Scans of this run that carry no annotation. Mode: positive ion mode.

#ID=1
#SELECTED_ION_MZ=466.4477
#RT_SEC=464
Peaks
[133.0860, 0.17]; [141.1603, 0.09]; [171.1375, 0.07]; [191.1013, 0.09]; [195.1212, 0.13]; [208.0338, 0.07]; [221.1364, 0.09]; [239.1496, 0.37];
[299.2951, 0.14]; [343.3232, 0.08]; [344.3239, 0.11]; [431.3575, 0.08]; [449.3813, 1.00]; [450.3893, 0.28]

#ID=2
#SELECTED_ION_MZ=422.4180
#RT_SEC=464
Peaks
[107.0682, 0.03]; [133.0870, 0.07]; [167.1066, 0.04]; [177.1141, 0.11]; [195.1223, 0.37]; [196.1279, 0.03]; [255.2594, 0.04]; [269.2249, 0.05];
[299.2917, 0.05]; [337.1019, 0.04]; [405.3580, 1.00]; [406.3623, 0.21]; [407.3713, 0.08]

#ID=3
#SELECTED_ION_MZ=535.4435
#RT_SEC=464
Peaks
[133.0850, 0.29]; [177.1142, 0.17]; [183.2139, 0.16]; [317.7041, 0.18]; [376.2129, 0.18]; [417.2290, 0.18]; [493.4157, 0.17]; [526.8890, 1.00];
[527.3879, 0.54]; [527.8872, 0.26]; [529.3610, 0.30]; [529.8643, 0.31]; [533.3469, 0.20]; [533.3805, 0.28]

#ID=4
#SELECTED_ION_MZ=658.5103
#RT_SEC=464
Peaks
[157.1213, 0.45]; [182.1069, 0.39]; [198.0146, 0.45]; [233.1499, 0.45]; [263.0817, 0.41]; [299.0655, 0.46]; [310.2880, 0.39]; [437.2617, 0.39];
[539.3981, 0.39]; [590.8744, 0.45]; [641.4796, 0.43]; [655.5096, 0.50]; [655.9366, 0.52]; [656.5119, 1.00]

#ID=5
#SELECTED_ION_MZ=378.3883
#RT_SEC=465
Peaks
[107.0690, 0.11]; [133.0870, 0.18]; [138.0899, 0.07]; [141.1613, 0.08]; [151.0963, 0.65]; [152.0992, 0.10]; [169.1976, 0.07]; [337.1129, 0.11];
[337.1631, 0.08]; [339.1841, 0.16]; [357.1906, 0.09]; [361.3310, 1.00]; [362.3349, 0.28]; [363.3404, 0.08]

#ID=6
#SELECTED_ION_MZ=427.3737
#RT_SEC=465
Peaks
[97.0670, 0.29]; [119.0838, 0.28]; [144.0928, 0.28]; [145.0942, 0.28]; [187.1463, 0.25]; [209.1365, 0.30]; [299.2892, 0.28]; [305.2414, 0.28];
[333.3103, 0.25]; [380.3080, 0.27]; [391.3676, 0.25]; [407.3701, 0.49]; [409.2190, 0.27]; [425.3390, 1.00]

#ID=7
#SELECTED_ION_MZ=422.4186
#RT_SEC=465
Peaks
[133.0851, 0.12]; [144.9580, 0.11]; [169.1924, 0.10]; [171.1349, 0.13]; [195.1227, 0.85]; [196.1260, 0.28]; [201.0816, 0.11]; [272.2478, 0.11];
[326.2841, 0.12]; [340.2989, 0.11]; [344.3402, 0.11]; [394.8049, 0.12]; [405.3562, 1.00]; [406.3588, 0.23]

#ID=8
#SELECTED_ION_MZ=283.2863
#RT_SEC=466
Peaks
[121.1004, 0.41]; [125.0963, 0.27]; [135.1162, 0.48]; [139.1115, 0.49]; [149.1335, 0.34]; [153.1274, 0.37]; [163.1482, 0.40]; [167.1422, 0.28];
[177.1646, 0.39]; [181.1593, 0.26]; [191.1793, 0.30]; [247.2430, 1.00]; [248.2457, 0.30]; [265.2519, 0.50]

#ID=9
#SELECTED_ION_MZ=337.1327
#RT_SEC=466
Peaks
[107.0693, 1.00]; [108.0725, 0.31]; [128.9840, 0.25]; [141.0872, 0.33]; [149.1361, 0.23]; [156.9944, 0.28]; [191.1894, 0.31]; [213.0419, 0.31];
[270.0870, 0.24]; [270.2701, 0.34]; [311.2102, 0.31]; [319.2371, 0.24]; [321.2330, 0.40]; [335.1846, 0.49]

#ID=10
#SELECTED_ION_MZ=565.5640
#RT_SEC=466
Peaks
[121.1014, 0.15]; [133.0856, 0.15]; [153.1293, 0.11]; [227.1997, 0.18]; [247.2435, 0.35]; [265.2527, 1.00]; [266.2562, 0.20]; [283.2629, 0.71];
[309.2799, 0.87]; [310.2831, 0.27]; [529.4964, 0.19]; [547.4200, 0.25]; [547.5109, 0.10]; [548.4321, 0.14]

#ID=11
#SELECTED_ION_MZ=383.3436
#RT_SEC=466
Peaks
[127.1480, 0.48]; [143.0684, 0.45]; [159.1240, 0.45]; [176.1519, 0.45]; [191.0025, 0.73]; [192.9971, 0.48]; [198.9996, 0.46]; [217.0595, 0.61];
[336.1694, 1.00]; [339.1687, 0.62]; [339.2218, 0.61]; [341.1767, 0.70]; [358.1928, 0.57]; [359.1901, 0.61]

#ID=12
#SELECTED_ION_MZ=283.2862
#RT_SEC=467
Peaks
[95.0871, 0.28]; [107.0844, 0.30]; [109.1027, 0.26]; [111.0785, 0.27]; [135.1178, 0.29]; [139.1141, 0.30]; [149.1330, 1.00]; [153.1271, 0.27];
[163.1481, 0.35]; [167.1437, 0.32]; [177.1647, 0.54]; [181.1602, 0.34]; [247.2423, 0.75]; [265.2546, 0.35]

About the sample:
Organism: Homo sapiens
Instrument: maXis
Study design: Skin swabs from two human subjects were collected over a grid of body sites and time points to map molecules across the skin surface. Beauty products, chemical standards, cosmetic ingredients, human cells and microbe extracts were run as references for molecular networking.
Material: skin swab
Title: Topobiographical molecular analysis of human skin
